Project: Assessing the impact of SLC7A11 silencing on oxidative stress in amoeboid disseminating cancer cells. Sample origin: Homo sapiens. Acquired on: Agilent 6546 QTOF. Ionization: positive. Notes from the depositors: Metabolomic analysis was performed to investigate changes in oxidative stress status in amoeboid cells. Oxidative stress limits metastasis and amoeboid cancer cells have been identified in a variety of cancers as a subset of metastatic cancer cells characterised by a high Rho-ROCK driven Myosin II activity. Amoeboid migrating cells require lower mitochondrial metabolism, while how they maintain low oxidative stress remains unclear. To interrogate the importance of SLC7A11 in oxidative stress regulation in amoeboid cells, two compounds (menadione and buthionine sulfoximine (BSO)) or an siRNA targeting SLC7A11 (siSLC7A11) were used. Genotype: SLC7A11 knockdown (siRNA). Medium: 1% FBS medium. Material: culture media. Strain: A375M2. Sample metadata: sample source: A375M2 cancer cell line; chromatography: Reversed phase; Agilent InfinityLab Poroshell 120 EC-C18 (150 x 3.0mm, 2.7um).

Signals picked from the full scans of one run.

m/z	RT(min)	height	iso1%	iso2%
944.658	18.47	7.3e3	41	-
391.281	18.52	9.1e3	-	-
226.949	18.52	9.1e3	-	-
186.220	18.53	2.8e4	13	-
609.331	18.55	2.3e4	33	-
298.344	18.58	3.7e4	24	-
353.133	18.60	1.0e4	32	-
555.368	18.62	2.6e4	-	-
599.233	18.62	7.1e3	-	-
236.027	18.63	8.7e3	-	-
556.384	18.65	6.8e3	-	-
209.152	18.67	1.0e4	21	-
571.359	18.67	7.5e3	-	-
416.370	18.68	8.5e3	-	-
549.234	18.73	4.4e4	36	7
387.269	18.73	6.6e3	-	-
104.106	18.77	8.2e3	-	-
556.367	18.78	8.9e3	-	-
381.143	18.80	7.3e3	-	-
324.360	18.83	4.7e4	25	-
365.112	18.83	2.3e4	27	-
879.514	18.83	6.8e3	67	-
323.121	18.85	2.1e4	19	-
367.127	18.85	6.2e3	-	-
413.190	18.87	2.1e4	23	-
301.139	18.87	9.5e3	21	-
369.381	18.90	9.1e3	26	-
885.517	18.92	3.8e4	56	21
147.079	18.92	1.7e4	-	-
1070.805	18.92	6.6e3	-	-
347.180	18.93	1.6e4	16	-
519.346	18.93	6.6e3	38	-
509.232	18.97	4.8e4	27	8
475.321	18.97	2.4e4	26	-
498.304	18.97	8.0e3	38	-
1070.795	18.98	8.3e3	-	-
457.151	19.00	6.3e3	-	-
426.340	19.02	9.2e3	40	-
311.292	19.03	1.5e4	34	-
556.453	19.03	1.0e4	54	-
313.232	19.05	6.5e3	-	-
200.199	19.05	6.2e3	-	-
365.286	19.07	6.7e3	-	-
241.175	19.07	6.6e3	-	-
382.313	19.08	7.9e3	-	-
1052.860	19.08	6.9e3	-	-
299.217	19.10	2.7e4	18	-
354.407	19.10	6.7e3	-	-
428.370	19.12	7.1e3	-	-
351.175	19.13	1.2e4	26	-
134.098	19.13	7.7e3	-	-
439.227	19.15	9.5e3	26	-
400.376	19.17	3.7e4	30	-
312.360	19.17	3.4e4	27	-
556.377	19.17	8.4e3	26	-
582.311	19.20	6.6e3	-	-
289.152	19.22	3.1e4	16	-
319.222	19.22	2.0e4	34	-
326.389	19.22	1.1e4	-	-
465.243	19.22	6.7e3	-	-
641.310	19.23	1.5e4	47	16
497.218	19.23	7.0e3	-	-
451.226	19.27	1.2e4	32	-
560.466	19.27	6.2e3	-	-
431.312	19.28	9.5e3	37	-
345.165	19.28	8.9e3	-	-
444.401	19.28	8.3e3	-	-
241.121	19.30	1.6e4	24	-
305.172	19.30	7.9e3	-	-
213.126	19.32	1.5e4	-	-
243.134	19.32	1.1e4	-	-
273.147	19.32	1.1e4	-	-
351.133	19.33	2.2e4	26	-
865.534	19.33	9.9e3	72	-
143.084	19.37	8.5e3	-	-
199.110	19.40	9.9e3	-	-
388.387	19.42	3.8e4	30	-
227.105	19.42	6.8e3	-	-
564.334	19.43	7.9e3	-	-
445.310	19.43	7.7e3	-	-
584.482	19.45	1.1e4	47	-
189.126	19.48	1.4e4	-	-
808.590	19.48	7.9e3	-	-
415.206	19.48	7.3e3	28	-
249.183	19.50	1.6e4	17	-
493.237	19.50	1.4e4	33	-
352.243	19.52	2.6e4	25	-
567.274	19.52	2.5e4	32	-
866.645	19.53	6.6e3	63	-
534.443	19.55	7.4e3	-	-
465.243	19.57	1.9e4	34	-
471.289	19.58	6.2e3	-	-
340.391	19.60	3.6e4	23	-
161.095	19.60	3.1e4	15	-
235.131	19.60	2.2e4	18	-
294.204	19.62	2.7e4	19	-
203.105	19.62	2.2e4	16	-
315.133	19.62	1.9e4	23	-
277.177	19.62	1.6e4	26	-
575.330	19.62	1.3e4	38	21
435.196	19.62	8.0e3	-	-
179.105	19.62	7.5e3	-	-
813.561	19.63	1.1e4	65	29
607.239	19.65	1.8e4	46	-
460.412	19.68	7.5e3	-	-
757.466	19.75	6.3e3	-	-
479.258	19.77	1.4e4	30	-
416.261	19.77	1.0e4	45	-
458.283	19.77	7.7e3	-	-
530.421	19.77	6.8e3	-	-
399.234	19.78	1.3e4	-	-
437.190	19.78	1.3e4	28	-
713.439	19.78	1.1e4	50	-
497.211	19.80	8.0e3	-	-
484.251	19.82	3.6e4	30	-
505.180	19.82	2.5e4	29	-
395.203	19.82	2.3e4	20	-
1019.603	19.82	1.6e4	63	27
526.273	19.82	1.1e4	-	-
225.111	19.82	8.7e3	-	-
467.224	19.82	7.9e3	-	-
512.281	19.82	6.3e3	-	-
365.133	19.83	2.1e4	25	-
669.414	19.83	1.2e4	-	-
519.410	19.85	1.5e4	-	-
480.401	19.85	7.9e3	-	-
593.289	19.87	1.1e4	-	-
565.228	19.87	8.8e3	41	-
569.379	19.88	1.3e4	-	-
597.234	19.90	4.0e4	41	13
475.227	19.90	2.2e4	29	-
625.389	19.90	1.3e4	-	-
529.424	19.92	1.3e4	-	-
